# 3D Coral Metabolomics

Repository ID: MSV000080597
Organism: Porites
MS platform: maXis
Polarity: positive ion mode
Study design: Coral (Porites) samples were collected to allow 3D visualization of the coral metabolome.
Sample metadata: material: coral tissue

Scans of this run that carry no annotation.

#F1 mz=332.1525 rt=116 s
105.0063 [0.09]
105.0361 [0.85]
106.0416 [0.08]
133.0116 [0.10]
143.0854 [0.07]
148.9096 [0.10]
149.0615 [1.00]
149.1936 [0.06]
150.0670 [0.10]
154.9910 [0.07]
194.9472 [0.05]
232.9367 [0.07]
267.0166 [0.09]
275.9247 [0.06]
291.8690 [0.06]
294.9164 [0.06]

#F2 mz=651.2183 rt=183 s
86.1017 [0.17]
128.0653 [0.17]
161.0225 [0.10]
175.0341 [0.11]
181.1404 [0.14]
185.0566 [0.16]
185.1323 [0.15]
191.1056 [0.14]
226.1487 [0.11]
238.1258 [0.12]
261.1472 [0.13]
266.0981 [0.10]
326.8525 [0.10]
337.1062 [1.00]
337.1661 [0.13]
338.1046 [0.30]
338.1612 [0.12]
339.1079 [0.10]
339.1489 [0.10]
340.1050 [0.11]
369.1966 [0.11]
397.1216 [0.10]
422.9436 [0.13]
439.0621 [0.11]
454.8755 [0.10]
486.9907 [0.10]
503.7892 [0.10]
516.8743 [0.11]

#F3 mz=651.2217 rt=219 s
181.0681 [0.11]
238.0582 [0.10]
243.9988 [0.12]
248.9764 [0.08]
267.0489 [0.13]
271.0790 [0.10]
281.9434 [0.12]
318.0609 [0.08]
328.8608 [0.08]
337.1023 [1.00]
338.1088 [0.22]
340.9742 [0.11]
341.1614 [0.08]
364.1455 [0.09]
366.7371 [0.08]
371.0206 [0.09]
380.9803 [0.11]
405.0274 [0.14]
465.1414 [0.08]
473.1236 [0.11]
478.7960 [0.11]
481.6754 [0.12]
481.9328 [0.08]
517.5974 [0.11]
520.8541 [0.09]
536.0060 [0.08]
574.1646 [0.10]
588.8514 [0.08]

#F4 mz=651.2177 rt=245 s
96.0576 [0.09]
145.1017 [0.11]
192.1127 [0.10]
201.1178 [0.10]
231.1260 [0.10]
239.9144 [0.10]
247.0763 [0.10]
264.1658 [0.10]
276.1129 [0.11]
315.9836 [0.12]
317.1188 [0.10]
333.1610 [0.12]
335.1304 [0.14]
335.1850 [0.11]
337.1038 [1.00]
337.1786 [0.13]
338.1086 [0.26]
339.1122 [0.10]
355.0127 [0.10]
363.8691 [0.11]
386.1622 [0.10]
414.1758 [0.08]
422.1754 [0.12]
425.6542 [0.09]
464.2187 [0.18]
465.2102 [0.09]
501.0624 [0.10]
558.9019 [0.10]

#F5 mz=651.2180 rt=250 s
77.9823 [0.08]
98.9845 [0.11]
169.0972 [0.08]
213.0101 [0.09]
259.1980 [0.08]
267.0589 [0.10]
274.1644 [0.13]
291.1226 [0.11]
316.9349 [0.10]
335.1961 [0.10]
337.1049 [1.00]
337.2116 [0.17]
338.1096 [0.22]
339.1015 [0.10]
349.1682 [0.09]
371.7143 [0.10]
373.1644 [0.08]
405.1678 [0.15]
408.9457 [0.09]
417.9265 [0.09]
464.2163 [0.14]
465.8924 [0.08]
469.0556 [0.09]
478.8138 [0.09]
493.7169 [0.11]
497.9395 [0.12]
528.2984 [0.09]
553.1042 [0.12]

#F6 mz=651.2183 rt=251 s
115.0753 [0.08]
125.0332 [0.10]
227.0614 [0.09]
227.1183 [0.08]
247.1138 [0.09]
278.8713 [0.08]
280.1407 [0.08]
303.1418 [0.10]
335.0395 [0.09]
337.1033 [1.00]
338.1134 [0.18]
347.1466 [0.09]
348.9489 [0.09]
366.9505 [0.10]
373.1681 [0.09]
380.2128 [0.08]
403.1297 [0.09]
407.0143 [0.08]
420.8858 [0.08]
428.9250 [0.08]
430.8167 [0.09]
444.0369 [0.08]
448.0083 [0.11]
466.9225 [0.09]
483.1689 [0.10]
503.1024 [0.09]
529.0432 [0.10]
571.2203 [0.10]

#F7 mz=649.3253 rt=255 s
122.9813 [0.12]
165.0685 [0.13]
181.0790 [0.12]
197.1266 [0.13]
201.1180 [0.12]
217.1088 [0.14]
223.0329 [0.15]
223.0923 [0.15]
231.0296 [0.13]
291.7708 [0.12]
303.1213 [0.11]
305.7121 [0.15]
314.0928 [0.14]
323.0296 [0.13]
329.1425 [0.12]
337.1071 [1.00]
338.1102 [0.11]
352.1499 [0.12]
353.0681 [0.13]
373.1723 [0.13]
377.8447 [0.12]
450.2203 [0.11]
464.2189 [0.61]
465.2282 [0.31]
480.1983 [0.11]
505.2989 [0.12]
561.2546 [0.13]
633.0251 [0.12]

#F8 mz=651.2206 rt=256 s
113.0225 [0.12]
138.0260 [0.10]
140.0158 [0.12]
178.9640 [0.10]
212.1175 [0.10]
226.8488 [0.13]
242.9662 [0.10]
257.0869 [0.13]
272.1342 [0.10]
295.0633 [0.12]
337.1061 [1.00]
337.1898 [0.12]
338.1101 [0.20]
338.1525 [0.10]
339.1125 [0.11]
339.2699 [0.11]
343.1326 [0.11]
353.8827 [0.12]
383.2733 [0.11]
390.1767 [0.11]
414.9774 [0.11]
447.0749 [0.11]
464.2192 [0.11]
465.2213 [0.19]
488.0927 [0.10]
492.1810 [0.10]
497.2655 [0.12]
620.0438 [0.11]

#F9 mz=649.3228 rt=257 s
80.9467 [0.14]
107.0923 [0.13]
112.0841 [0.13]
147.0767 [0.12]
284.1174 [0.13]
285.1134 [0.15]
296.9888 [0.13]
297.1327 [0.15]
333.1213 [0.12]
337.1044 [1.00]
338.1103 [0.17]
338.1870 [0.12]
343.1657 [0.13]
351.2476 [0.15]
373.1701 [0.19]
373.1978 [0.15]
399.0811 [0.13]
422.2900 [0.13]
436.9615 [0.12]
446.2683 [0.12]
458.1334 [0.13]
463.0906 [0.12]
464.2185 [0.65]
465.2224 [0.25]
509.1936 [0.13]
563.1396 [0.13]
595.2510 [0.12]
610.0414 [0.12]

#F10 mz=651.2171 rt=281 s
153.0520 [0.12]
168.1112 [0.10]
181.0816 [0.09]
191.0398 [0.11]
197.9478 [0.12]
229.1148 [0.09]
253.0234 [0.10]
291.1158 [0.13]
335.1742 [0.10]
337.1054 [1.00]
338.1110 [0.26]
340.2261 [0.11]
374.8943 [0.10]
425.0968 [0.12]
446.3438 [0.11]
458.9804 [0.10]
459.2657 [0.09]
476.9670 [0.11]
500.9781 [0.09]
520.7820 [0.15]
521.1631 [0.10]
547.1829 [0.09]
554.3998 [0.12]
587.2709 [0.10]
588.0178 [0.09]
595.7991 [0.09]
614.8376 [0.11]
621.3709 [0.11]

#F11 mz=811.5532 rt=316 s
88.0923 [0.16]
133.0827 [0.12]
151.8812 [0.12]
171.1531 [0.11]
201.1634 [0.14]
213.0100 [0.12]
223.0980 [0.15]
270.2112 [0.18]
305.1351 [0.12]
322.8221 [0.12]
328.2207 [0.23]
329.2333 [0.27]
345.2787 [0.14]
365.1325 [0.13]
379.8949 [0.14]
385.2697 [1.00]
386.2723 [0.29]
399.2936 [0.14]
414.8638 [0.14]
417.1464 [0.12]
427.2893 [0.47]
447.1671 [0.12]
449.2713 [0.16]
461.2699 [0.12]
486.3329 [0.13]
587.0490 [0.12]
589.9327 [0.15]
811.5500 [0.27]

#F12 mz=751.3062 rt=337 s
118.9304 [0.04]
213.1784 [0.04]
237.0351 [0.04]
243.0280 [0.05]
255.1526 [0.05]
271.2952 [0.06]
280.9965 [0.05]
299.9489 [0.05]
300.8171 [0.07]
326.9173 [0.05]
332.1966 [0.05]
337.1037 [0.10]
400.3248 [0.06]
416.2497 [0.05]
422.0856 [0.07]
423.8763 [0.05]
437.1953 [1.00]
437.2390 [0.14]
438.1967 [0.19]
439.2057 [0.12]
450.1988 [0.04]
474.9416 [0.06]
495.2284 [0.05]
523.3162 [0.05]
555.0598 [0.04]
562.9837 [0.05]
586.3798 [0.05]
732.4380 [0.05]

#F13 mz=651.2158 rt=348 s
84.0100 [0.08]
139.0858 [0.09]
163.0797 [0.09]
189.0939 [0.06]
191.1441 [0.09]
192.0714 [0.07]
225.1454 [0.07]
257.1154 [0.08]
260.9577 [0.09]
273.9471 [0.08]
289.9636 [0.08]
297.1702 [0.07]
328.2412 [0.10]
337.1037 [1.00]
338.1087 [0.30]
339.1086 [0.07]
341.1505 [0.08]
414.0948 [0.07]
423.3034 [0.11]
429.1555 [0.07]
436.9487 [0.07]
438.2003 [0.07]
462.0642 [0.08]
476.2593 [0.07]
497.0702 [0.07]
604.3151 [0.08]
617.3366 [0.07]
649.3019 [0.07]

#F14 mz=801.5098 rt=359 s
120.0515 [0.04]
131.0701 [0.04]
174.0624 [0.04]
193.9936 [0.04]
205.0354 [0.05]
217.0939 [0.04]
233.1779 [0.04]
337.1156 [0.07]
355.2187 [0.04]
375.1713 [0.05]
420.3055 [0.04]
423.2257 [0.04]
439.8663 [0.04]
486.2058 [0.04]
487.0565 [0.04]
514.7930 [0.04]
563.1552 [0.07]
595.2554 [0.04]
632.2895 [0.04]
659.2115 [0.04]
681.1895 [0.03]
736.5321 [0.04]
763.2418 [0.04]
776.9440 [0.04]
779.5170 [0.04]
783.4902 [0.04]
799.5403 [0.04]
801.5098 [1.00]

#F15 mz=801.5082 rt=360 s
125.0376 [0.06]
126.0287 [0.05]
126.9677 [0.04]
192.0026 [0.04]
213.1262 [0.05]
282.2341 [0.05]
283.8460 [0.05]
311.1964 [0.04]
315.0656 [0.05]
335.2834 [0.04]
341.0772 [0.04]
361.2422 [0.05]
377.2766 [0.04]
382.9620 [0.04]
432.5100 [0.06]
433.9209 [0.04]
450.1567 [0.04]
457.1552 [0.04]
496.5343 [0.04]
544.1368 [0.04]
629.8130 [0.06]
647.1007 [0.05]
688.1595 [0.04]
693.2217 [0.04]
737.7305 [0.05]
743.0527 [0.05]
783.5239 [0.04]
801.5082 [1.00]

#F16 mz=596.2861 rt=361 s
159.1188 [0.12]
197.0790 [0.12]
282.1339 [0.11]
320.1705 [0.13]
332.2076 [0.11]
337.1118 [0.20]
338.0873 [0.12]
365.1314 [0.10]
379.9532 [0.11]
382.2155 [0.11]
413.9049 [0.10]
421.9183 [0.11]
425.3386 [0.10]
436.2137 [0.09]
452.2256 [0.12]
463.7880 [0.12]
465.2318 [0.11]
493.2443 [0.12]
495.1931 [0.10]
521.2584 [0.18]
534.2913 [0.09]
540.2673 [0.10]
566.2949 [0.09]
568.2907 [0.12]
578.2738 [0.14]
588.7699 [0.12]
591.1501 [0.10]
596.2860 [1.00]

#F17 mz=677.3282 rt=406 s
109.1012 [0.11]
119.0888 [0.10]
124.9999 [0.11]
134.0983 [0.11]
143.0880 [0.12]
188.2041 [0.12]
221.1518 [0.14]
233.1342 [0.10]
273.9704 [0.10]
274.1284 [0.11]
300.0111 [0.11]
337.1049 [0.40]
338.1127 [0.13]
339.1537 [0.10]
341.2023 [0.10]
343.3168 [0.10]
363.2139 [1.00]
364.2131 [0.14]
365.1405 [0.13]
373.1684 [0.10]
375.2487 [0.11]
392.2331 [0.10]
435.2223 [0.11]
458.4059 [0.11]
502.1492 [0.11]
561.2310 [0.11]
575.0564 [0.11]
586.2215 [0.12]

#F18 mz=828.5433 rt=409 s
111.0448 [0.11]
128.0789 [0.24]
178.1274 [0.11]
199.1776 [0.13]
203.0933 [0.14]
206.0844 [0.13]
214.1345 [0.12]
230.9993 [0.12]
290.1433 [0.13]
366.2657 [0.13]
373.2260 [0.13]
386.1782 [0.13]
391.9654 [0.14]
399.2600 [0.15]
431.2711 [0.15]
432.1301 [0.12]
433.2631 [0.13]
469.2841 [0.17]
581.2796 [0.17]
582.3104 [0.11]
596.2798 [0.12]
627.9640 [0.12]
647.2377 [0.14]
650.2046 [0.11]
685.4511 [0.11]
796.5166 [0.11]
825.5452 [0.14]
828.5386 [1.00]

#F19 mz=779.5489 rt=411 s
111.1191 [0.10]
123.0782 [0.10]
167.0150 [0.12]
168.1111 [0.12]
195.1026 [0.12]
196.0673 [0.10]
198.8605 [0.10]
202.0379 [0.12]
217.2023 [0.12]
224.1265 [0.10]
264.9644 [0.10]
295.1758 [0.11]
296.0815 [0.10]
305.2358 [0.10]
314.1453 [0.13]
319.9286 [0.10]
359.0767 [0.10]
366.1094 [0.12]
374.9288 [0.14]
400.7624 [0.13]
473.0763 [0.12]
491.7354 [0.11]
588.3309 [0.11]
683.1780 [0.12]
693.9910 [0.20]
715.3187 [0.12]
742.9604 [0.11]
779.5419 [1.00]

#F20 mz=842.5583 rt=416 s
128.0698 [0.16]
143.0688 [0.15]
174.0912 [0.15]
211.0909 [0.11]
214.1953 [0.13]
255.0605 [0.12]
263.0942 [0.12]
265.1909 [0.13]
272.1175 [0.15]
388.2430 [0.12]
395.2224 [0.16]
403.2293 [0.14]
431.1343 [0.16]
527.2431 [0.14]
535.4081 [0.12]
539.0986 [0.12]
586.4374 [0.13]
603.4407 [0.14]
607.8679 [0.14]
634.0050 [0.13]
644.3273 [0.13]
725.7875 [0.14]
743.6756 [0.13]
792.2051 [0.12]
802.2404 [0.13]
821.2352 [0.17]
830.3748 [0.12]
842.5594 [1.00]

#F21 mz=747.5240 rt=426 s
115.0795 [0.12]
160.0981 [0.14]
184.0736 [0.12]
192.1403 [0.10]
214.1285 [0.10]
273.7596 [0.13]
278.2409 [0.12]
285.1737 [0.13]
337.0970 [0.13]
340.1234 [0.11]
359.2237 [0.11]
371.1681 [0.24]
379.2405 [0.14]
382.2271 [0.11]
389.1641 [0.12]
404.0681 [0.13]
433.0889 [0.15]
450.8570 [0.11]
472.2034 [0.11]
531.2950 [0.12]
606.2665 [0.13]
607.2949 [0.11]
608.2897 [0.14]
679.3336 [0.11]
682.5392 [0.14]
726.6716 [0.13]
745.4604 [0.11]
747.5226 [1.00]

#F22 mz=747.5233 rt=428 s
133.0873 [0.05]
177.1153 [0.05]
191.1085 [0.05]
213.9395 [0.05]
238.2211 [0.04]
254.9908 [0.04]
255.9917 [0.05]
370.8487 [0.05]
387.2804 [0.05]
403.2416 [0.05]
431.1140 [0.04]
460.6983 [0.05]
505.2898 [0.04]
519.4312 [0.05]
556.6207 [0.04]
569.1179 [0.04]
605.2346 [0.05]
640.1366 [0.05]
641.1177 [0.05]
642.2758 [0.05]
663.4804 [0.05]
665.5147 [0.04]
685.5006 [0.04]
708.5438 [0.06]
709.5475 [0.07]
714.2669 [0.04]
727.5500 [0.04]
747.5247 [1.00]

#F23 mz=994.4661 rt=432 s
111.0468 [0.17]
129.1293 [0.17]
162.1039 [0.19]
177.0517 [0.15]
184.9754 [0.15]
206.0813 [0.14]
212.0942 [0.15]
316.1743 [0.16]
321.2347 [0.13]
322.2366 [0.16]
328.1835 [0.18]
337.2808 [0.15]
342.1572 [0.14]
349.9484 [0.13]
468.1860 [0.20]
481.8025 [0.13]
507.3513 [0.15]
522.1298 [0.15]
551.3427 [0.15]
619.3555 [0.15]
632.2844 [0.13]
638.1761 [0.15]
639.3467 [0.14]
685.9916 [0.15]
776.3536 [0.17]
930.6130 [0.17]
930.6616 [0.14]
994.4692 [1.00]

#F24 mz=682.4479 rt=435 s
129.0728 [0.10]
148.0425 [0.11]
151.9964 [0.13]
212.0972 [0.14]
233.0733 [0.09]
256.8223 [0.11]
258.1141 [0.11]
309.2882 [0.11]
338.1161 [0.10]
339.1123 [0.11]
358.2335 [0.09]
365.1288 [0.15]
366.1487 [0.09]
367.2209 [0.09]
371.1648 [0.09]
447.0369 [0.09]
451.2243 [0.11]
509.2353 [0.10]
550.8716 [0.09]
553.1133 [0.09]
601.0896 [0.10]
618.4062 [0.10]
643.2482 [0.13]
650.4296 [0.14]
651.4220 [0.13]
654.7891 [0.09]
680.4584 [0.09]
682.4491 [1.00]

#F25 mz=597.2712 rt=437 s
85.0682 [0.13]
165.0503 [0.10]
186.1722 [0.10]
218.9281 [0.13]
247.0980 [0.12]
251.2398 [0.11]
302.9755 [0.11]
329.9755 [0.11]
338.9070 [0.10]
357.2481 [0.14]
367.9904 [0.13]
373.1639 [0.11]
475.2921 [0.11]
480.2519 [0.14]
503.2430 [0.12]
504.2546 [0.18]
521.2404 [0.16]
521.2682 [0.15]
522.2794 [0.13]
524.2548 [0.13]
537.2736 [0.13]
538.2449 [0.12]
553.0660 [0.14]
553.2786 [1.00]
554.2859 [0.43]
555.2830 [0.15]
579.2690 [0.14]
597.2664 [0.52]

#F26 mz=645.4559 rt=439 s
133.0848 [0.05]
140.0697 [0.06]
144.1478 [0.05]
160.0527 [0.07]
164.9303 [0.06]
167.0868 [0.06]
169.0995 [0.06]
175.1365 [0.06]
257.2395 [0.05]
275.1754 [0.06]
284.9753 [0.05]
293.1708 [0.05]
293.2696 [0.05]
295.1072 [0.05]
312.2559 [0.05]
337.1047 [0.05]
337.9708 [0.07]
338.1170 [0.07]
357.2502 [0.05]
375.2507 [0.05]
383.3272 [0.06]
425.2520 [0.05]
426.6797 [0.07]
495.3074 [0.05]
496.4096 [0.05]
523.3065 [0.06]
643.5096 [0.06]
645.4514 [1.00]

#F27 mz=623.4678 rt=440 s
107.0881 [0.55]
111.1155 [1.00]
143.1439 [0.71]
165.1628 [0.46]
171.0595 [0.64]
197.1319 [0.58]
209.0798 [0.60]
249.1584 [0.48]
252.9916 [0.50]
316.1071 [0.49]
348.2065 [0.58]
359.8341 [0.54]
371.1547 [0.47]
375.2502 [0.91]
383.2496 [0.51]
405.2315 [0.51]
411.1310 [0.57]
426.7333 [0.57]
431.3324 [0.48]
482.3082 [0.48]
518.0227 [0.49]
524.3396 [0.61]
563.3703 [0.51]
603.6799 [0.54]
605.3881 [0.66]
606.4004 [0.62]
607.3974 [0.53]
621.2308 [0.66]

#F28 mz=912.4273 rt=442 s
194.1210 [0.15]
195.1249 [0.16]
199.1270 [0.18]
233.2038 [0.16]
347.2429 [0.14]
365.1440 [0.15]
414.0262 [0.14]
434.2356 [0.13]
465.1203 [0.12]
492.6572 [0.14]
514.9691 [0.13]
517.0462 [0.13]
530.3333 [0.13]
559.2921 [0.12]
693.9807 [0.12]
731.3625 [0.13]
740.4946 [0.16]
741.2278 [0.12]
741.4951 [0.14]
742.6680 [0.15]
795.3698 [0.14]
826.3589 [0.16]
851.4142 [0.12]
863.3987 [0.13]
866.4346 [0.13]
866.4796 [0.14]
881.4174 [0.20]
912.4269 [1.00]

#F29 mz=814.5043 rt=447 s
152.0133 [0.10]
184.0760 [0.09]
213.0068 [0.09]
249.0138 [0.08]
269.1903 [0.07]
295.2027 [0.08]
300.9924 [0.07]
333.1314 [0.08]
355.2293 [0.11]
356.1516 [0.08]
365.9186 [0.09]
414.4785 [0.08]
434.7693 [0.07]
450.1474 [0.10]
459.2350 [0.07]
539.1302 [0.08]
549.7421 [0.07]
579.7072 [0.07]
627.4244 [0.07]
643.0000 [0.07]
695.1529 [0.07]
749.2684 [0.07]
782.4858 [0.08]
784.9362 [0.08]
798.5770 [0.08]
810.1125 [0.08]
811.1935 [0.09]
814.5073 [1.00]

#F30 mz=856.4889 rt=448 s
169.0710 [0.13]
173.1167 [0.11]
207.1210 [0.13]
222.8839 [0.17]
227.0280 [0.12]
284.0431 [0.13]
296.9094 [0.11]
312.1538 [0.12]
334.9261 [0.14]
338.2484 [0.11]
412.7321 [0.12]
428.2288 [0.11]
431.2286 [0.15]
481.9147 [0.15]
483.1068 [0.12]
532.3209 [0.13]
580.0231 [0.16]
675.9948 [0.13]
739.3064 [0.12]
767.5080 [0.11]
775.3810 [0.11]
793.2450 [0.12]
798.5359 [1.00]
798.7218 [0.11]
799.5315 [0.54]
800.5397 [0.23]
801.5372 [0.18]
808.1901 [0.15]

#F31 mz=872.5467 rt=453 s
137.0747 [0.09]
140.0651 [0.08]
143.1459 [0.08]
233.1339 [0.10]
279.1566 [0.10]
325.2480 [0.10]
332.9359 [0.07]
365.0678 [0.09]
386.1776 [0.08]
390.7654 [0.07]
410.2407 [0.08]
413.1285 [0.10]
414.8636 [0.07]
525.3140 [0.08]
578.7749 [0.11]
590.4733 [0.08]
619.4988 [0.08]
624.4115 [0.09]
722.9358 [0.10]
748.1779 [0.09]
770.5242 [0.09]
796.3394 [0.09]
809.4630 [0.09]
813.4720 [0.12]
840.7690 [0.09]
856.5682 [0.07]
867.9952 [0.07]
872.5446 [1.00]

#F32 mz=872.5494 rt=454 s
231.0685 [0.08]
234.0695 [0.08]
328.2086 [0.10]
328.9292 [0.08]
339.2512 [0.09]
356.1632 [0.08]
378.0605 [0.09]
421.8240 [0.10]
429.1099 [0.09]
444.1287 [0.08]
455.0830 [0.08]
501.2935 [0.08]
513.2920 [0.10]
536.8254 [0.10]
568.7189 [0.08]
574.1740 [0.12]
621.8658 [0.09]
634.3602 [0.08]
674.1465 [0.08]
682.4037 [0.08]
692.2584 [0.08]
696.3333 [0.09]
747.1686 [0.08]
801.9923 [0.11]
806.9990 [0.08]
813.5569 [0.08]
870.2688 [0.11]
872.5526 [1.00]

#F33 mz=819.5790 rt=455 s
133.0872 [0.09]
143.1401 [0.08]
169.0841 [0.10]
174.1331 [0.09]
188.0103 [0.07]
194.1319 [0.07]
196.1702 [0.07]
215.1126 [0.07]
243.1395 [0.07]
260.8677 [0.07]
266.1401 [0.08]
280.2371 [0.09]
285.9763 [0.09]
338.2049 [0.07]
343.2206 [0.08]
359.1895 [0.08]
371.1546 [0.08]
373.2523 [0.08]
381.2442 [0.10]
385.2251 [0.07]
446.9483 [0.09]
479.8927 [0.10]
507.1363 [0.08]
515.4561 [0.07]
519.2539 [0.07]
656.9471 [0.09]
785.3047 [0.07]
819.5792 [1.00]

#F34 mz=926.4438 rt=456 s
152.0772 [0.14]
209.0251 [0.12]
222.0925 [0.10]
246.0618 [0.10]
283.0225 [0.10]
297.0022 [0.10]
345.9992 [0.10]
355.9832 [0.11]
374.8593 [0.11]
412.7851 [0.11]
429.6949 [0.12]
436.2756 [0.10]
550.3768 [0.11]
576.9018 [0.10]
637.2774 [0.16]
689.3066 [0.12]
782.2829 [0.10]
798.5285 [0.10]
809.2707 [0.11]
858.5687 [0.12]
890.4158 [0.10]
906.1080 [0.11]
922.0061 [1.00]
922.1755 [0.12]
923.0118 [0.99]
923.4998 [0.11]
924.0236 [0.19]
926.4468 [0.46]

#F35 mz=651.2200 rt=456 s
96.0478 [0.10]
157.1040 [0.14]
187.0738 [0.10]
198.8576 [0.13]
200.8641 [0.09]
206.9439 [0.09]
207.0297 [0.09]
232.8031 [0.13]
291.1867 [0.10]
310.1100 [0.13]
314.1733 [0.11]
328.1294 [0.11]
330.0876 [0.10]
337.1038 [1.00]
337.1488 [0.09]
338.1055 [0.26]
339.1048 [0.10]
339.2512 [0.09]
340.1012 [0.10]
419.1826 [0.10]
468.9905 [0.09]
503.4455 [0.12]
523.3613 [0.12]
540.0959 [0.09]
566.3702 [0.09]
567.2646 [0.11]
589.2615 [0.13]
647.4643 [0.09]

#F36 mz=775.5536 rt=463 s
47.0275 [0.11]
80.9485 [0.15]
107.0903 [0.15]
142.9501 [0.09]
143.1474 [0.11]
182.1586 [0.13]
189.8493 [0.10]
202.9743 [0.12]
234.1915 [0.13]
244.8475 [0.14]
288.0782 [0.09]
290.1399 [0.14]
337.1098 [0.11]
353.2660 [0.14]
360.1966 [0.13]
368.1931 [0.12]
378.3393 [0.11]
435.0191 [0.10]
473.1372 [0.09]
473.2496 [0.09]
546.4793 [0.11]
606.9573 [0.13]
631.4406 [0.11]
690.1400 [0.12]
713.5500 [0.11]
736.0635 [0.10]
771.5076 [0.10]
775.5528 [1.00]

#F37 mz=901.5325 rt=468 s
104.1059 [0.11]
129.9868 [0.09]
245.2333 [0.12]
262.2556 [0.20]
264.2532 [0.10]
299.2884 [0.10]
323.0044 [0.09]
343.1973 [0.09]
349.2201 [0.10]
366.0355 [0.14]
467.3007 [0.14]
476.8845 [0.13]
500.4816 [0.16]
500.5411 [0.17]
501.4838 [0.20]
502.4919 [0.10]
505.7813 [0.11]
517.7924 [0.20]
518.4915 [1.00]
518.7653 [0.11]
519.4979 [0.33]
519.5851 [0.11]
520.5018 [0.19]
555.1396 [0.12]
594.3298 [0.09]
754.3661 [0.09]
758.8606 [0.09]
827.1650 [0.09]

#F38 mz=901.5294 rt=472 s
104.9473 [0.16]
142.9643 [0.14]
238.1106 [0.11]
262.2575 [0.14]
320.1706 [0.14]
343.0184 [0.11]
366.0381 [0.17]
379.3336 [0.15]
381.1825 [0.11]
384.0500 [0.15]
388.1376 [0.12]
407.8049 [0.14]
441.2769 [0.13]
460.3058 [0.14]
475.2278 [0.11]
500.4789 [0.36]
501.4892 [0.18]
516.9199 [0.12]
518.4948 [1.00]
519.3768 [0.11]
519.4943 [0.72]
519.5768 [0.12]
522.6209 [0.12]
541.9413 [0.11]
624.0297 [0.13]
635.2424 [0.14]
748.4324 [0.11]
823.4590 [0.14]

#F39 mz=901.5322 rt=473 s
176.0323 [0.10]
180.8971 [0.09]
220.2216 [0.11]
226.9656 [0.09]
257.1379 [0.11]
263.2557 [0.09]
289.2838 [0.30]
301.0380 [0.13]
307.1665 [0.11]
323.0009 [0.12]
338.1907 [0.11]
366.0378 [0.28]
381.8387 [0.09]
384.0452 [0.12]
403.2776 [0.10]
432.6963 [0.12]
484.3189 [0.09]
500.4806 [0.13]
501.4672 [0.10]
515.7590 [0.10]
518.4919 [1.00]
519.4977 [0.32]
567.2606 [0.12]
590.3242 [0.09]
593.2353 [0.11]
734.1771 [0.11]
822.4539 [0.17]
823.4990 [0.12]

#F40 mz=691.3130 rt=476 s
153.0569 [0.06]
160.0704 [0.07]
161.0957 [0.07]
181.0253 [0.07]
226.9595 [0.06]
228.1769 [0.06]
230.1328 [0.06]
231.0958 [0.07]
232.0244 [0.06]
233.0823 [0.06]
237.9602 [0.08]
250.9187 [0.06]
269.1842 [0.06]
281.8401 [0.06]
296.8413 [0.06]
313.0646 [0.07]
326.8046 [0.06]
337.0983 [0.06]
358.2410 [0.06]
369.1852 [0.06]
370.1674 [0.06]
376.2424 [0.07]
421.9181 [0.06]
536.2733 [0.07]
558.7327 [0.06]
670.3301 [0.06]
688.3285 [0.06]
691.3132 [1.00]

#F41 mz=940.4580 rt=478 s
178.1670 [0.04]
291.9641 [0.04]
295.1622 [0.04]
314.2827 [0.04]
339.1086 [0.03]
357.2409 [0.04]
361.2232 [0.04]
362.8912 [0.03]
423.2053 [0.03]
467.2018 [0.04]
652.5783 [0.03]
721.3458 [0.07]
758.2621 [0.04]
794.3192 [0.04]
794.3945 [0.04]
795.3208 [0.04]
826.3506 [0.05]
845.4389 [0.03]
849.8373 [0.04]
890.4378 [0.06]
904.4314 [0.05]
905.4505 [0.05]
908.4018 [0.04]
922.1492 [0.04]
922.4526 [0.06]
923.4459 [0.08]
924.4629 [0.07]
940.4606 [1.00]

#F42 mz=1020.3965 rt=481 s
116.0753 [0.15]
206.8953 [0.10]
217.0850 [0.10]
219.2518 [0.10]
352.0337 [0.11]
352.2351 [0.10]
371.1699 [0.09]
387.2878 [0.09]
410.3172 [0.10]
411.1753 [0.13]
430.0741 [0.08]
477.9525 [0.08]
483.2777 [0.08]
523.0976 [0.08]
537.0558 [0.09]
546.2203 [0.11]
577.1787 [0.10]
579.5546 [0.11]
682.0507 [0.12]
709.2386 [0.09]
893.2474 [0.10]
962.4373 [1.00]
962.6200 [0.08]
963.4478 [0.73]
964.4338 [0.48]
964.5546 [0.10]
965.4429 [0.18]
1020.4046 [0.10]

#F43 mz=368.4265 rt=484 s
81.0683 [0.07]
111.0469 [0.06]
124.0925 [0.08]
149.0237 [0.06]
172.9862 [0.05]
174.1044 [0.06]
184.0278 [0.06]
184.1141 [0.08]
196.0951 [0.08]
197.1376 [0.08]
209.1173 [0.05]
226.0919 [0.08]
228.9914 [0.08]
235.0409 [0.06]
243.1086 [0.07]
254.1503 [0.07]
256.2461 [0.04]
304.1429 [0.05]
305.1074 [0.05]
324.3223 [0.13]
337.1276 [0.05]
352.1869 [0.04]
352.4033 [0.04]
355.7960 [0.04]
365.1023 [0.04]
365.3758 [0.06]
368.4247 [1.00]

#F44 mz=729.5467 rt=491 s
138.1008 [0.15]
139.0555 [0.14]
140.0653 [0.13]
143.1403 [0.13]
147.0189 [0.15]
169.0888 [0.18]
175.1579 [0.12]
195.1056 [0.23]
201.1913 [0.14]
209.0657 [0.12]
215.1071 [0.12]
243.1491 [0.11]
253.1121 [0.12]
258.9453 [0.14]
265.1653 [0.18]
274.2172 [0.11]
308.1080 [0.15]
328.7171 [0.14]
329.1028 [0.14]
338.1104 [0.11]
377.1804 [0.12]
381.2953 [0.12]
452.3570 [0.15]
485.2907 [0.14]
541.3771 [0.12]
693.4368 [0.12]
725.4028 [0.13]
729.5483 [1.00]

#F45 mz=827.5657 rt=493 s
101.0778 [0.41]
120.9680 [0.32]
140.0722 [0.22]
159.0359 [0.24]
172.1740 [0.22]
177.1310 [0.26]
196.9980 [0.23]
243.0527 [0.26]
248.0364 [0.21]
252.8146 [0.24]
293.2153 [0.25]
361.1438 [0.21]
363.0919 [0.24]
391.2118 [0.33]
415.9495 [0.31]
427.3372 [0.23]
429.2378 [0.22]
466.4586 [0.24]
471.3527 [0.23]
490.2994 [0.28]
546.3691 [0.30]
573.4148 [0.29]
644.2971 [0.28]
701.5258 [0.32]
752.5051 [0.22]
771.5069 [0.23]
824.6567 [0.23]
827.5662 [1.00]

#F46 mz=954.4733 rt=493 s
187.0710 [0.04]
195.1718 [0.05]
203.1071 [0.05]
234.1359 [0.06]
253.1369 [0.05]
337.1142 [0.04]
343.1505 [0.05]
366.0292 [0.05]
472.1899 [0.04]
495.2057 [0.05]
689.3153 [0.05]
721.3502 [0.05]
739.2582 [0.06]
770.2899 [0.07]
772.2952 [0.05]
803.3887 [0.04]
808.3375 [0.06]
808.3442 [0.12]
809.3563 [0.05]
811.6811 [0.04]
894.0195 [0.04]
904.4312 [0.15]
918.5059 [0.05]
928.4669 [0.05]
936.4594 [0.21]
937.4792 [0.15]
939.4783 [0.07]
954.4738 [1.00]

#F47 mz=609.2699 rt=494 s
85.9652 [0.16]
122.0943 [0.13]
125.0864 [0.16]
168.0362 [0.13]
172.0904 [0.14]
178.1270 [0.21]
184.1301 [0.13]
201.0979 [0.13]
250.9720 [0.13]
264.2334 [0.14]
278.2605 [0.18]
297.1323 [0.17]
331.2332 [0.14]
347.1833 [0.19]
367.1824 [0.16]
445.3946 [0.14]
460.6549 [0.14]
467.2829 [0.23]
505.3336 [0.15]
524.2983 [0.15]
551.3376 [0.14]
572.3985 [0.17]
573.3976 [0.16]
581.3182 [0.15]
581.3551 [0.18]
607.4133 [1.00]
607.4721 [0.18]
609.2632 [0.96]

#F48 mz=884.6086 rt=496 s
95.0474 [0.10]
128.0710 [0.10]
171.1814 [0.10]
174.0181 [0.09]
180.8999 [0.09]
206.0816 [0.21]
207.1388 [0.10]
267.1242 [0.09]
301.2486 [0.09]
307.2643 [0.09]
308.2791 [0.10]
324.1848 [0.10]
365.1027 [0.11]
376.2122 [0.10]
378.2341 [0.10]
378.9353 [0.09]
385.1439 [0.10]
405.1682 [0.09]
419.2079 [0.09]
428.2507 [0.11]
484.2056 [0.10]
495.2025 [0.17]
497.2438 [0.09]
620.2275 [0.10]
695.4382 [0.10]
696.2667 [0.09]
855.2039 [0.10]
884.6095 [1.00]

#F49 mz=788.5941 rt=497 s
74.8925 [0.08]
81.0720 [0.09]
83.0835 [0.09]
117.0778 [0.08]
133.0875 [0.09]
143.0703 [0.08]
164.1326 [0.13]
170.0836 [0.08]
172.1848 [0.09]
177.1684 [0.08]
195.1418 [0.09]
206.1016 [0.09]
215.0285 [0.09]
227.1276 [0.08]
233.0736 [0.08]
249.1495 [0.08]
270.0463 [0.07]
282.9060 [0.08]
303.2668 [0.09]
312.1899 [0.09]
331.2485 [0.08]
337.1755 [0.08]
367.3014 [0.07]
377.2456 [0.18]
383.1414 [0.08]
548.3885 [0.09]
649.6373 [0.09]
788.5938 [1.00]

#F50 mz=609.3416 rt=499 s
140.0685 [0.30]
141.0644 [0.13]
181.0815 [0.13]
189.0092 [0.14]
207.0984 [0.13]
235.1261 [0.16]
249.1584 [0.13]
265.0647 [0.13]
307.1414 [0.14]
327.2283 [0.83]
328.2355 [0.30]
365.1021 [0.16]
405.2235 [0.13]
419.4026 [0.13]
463.2036 [0.13]
480.1977 [0.15]
495.1944 [0.23]
518.2399 [0.14]
536.2455 [0.14]
541.4227 [0.13]
550.2623 [0.43]
551.2643 [0.24]
552.8143 [0.13]
565.3163 [0.39]
566.3146 [0.25]
591.3290 [0.43]
592.3348 [0.33]
609.3426 [1.00]

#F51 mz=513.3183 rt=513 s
85.0646 [0.16]
117.9569 [0.12]
119.0865 [0.15]
152.1484 [0.12]
153.1307 [0.12]
159.0385 [0.12]
172.0307 [0.11]
185.0945 [0.12]
190.0108 [0.11]
215.0020 [0.21]
226.1458 [0.19]
227.1093 [0.11]
228.7809 [0.14]
242.1210 [0.16]
242.9630 [0.12]
297.1395 [0.11]
309.1851 [0.11]
330.1095 [0.15]
337.1130 [0.12]
366.2655 [0.17]
367.3086 [0.13]
378.7994 [0.13]
383.8806 [0.13]
391.3279 [0.13]
479.3054 [0.12]
511.3353 [0.13]
511.3668 [0.13]
513.3199 [1.00]
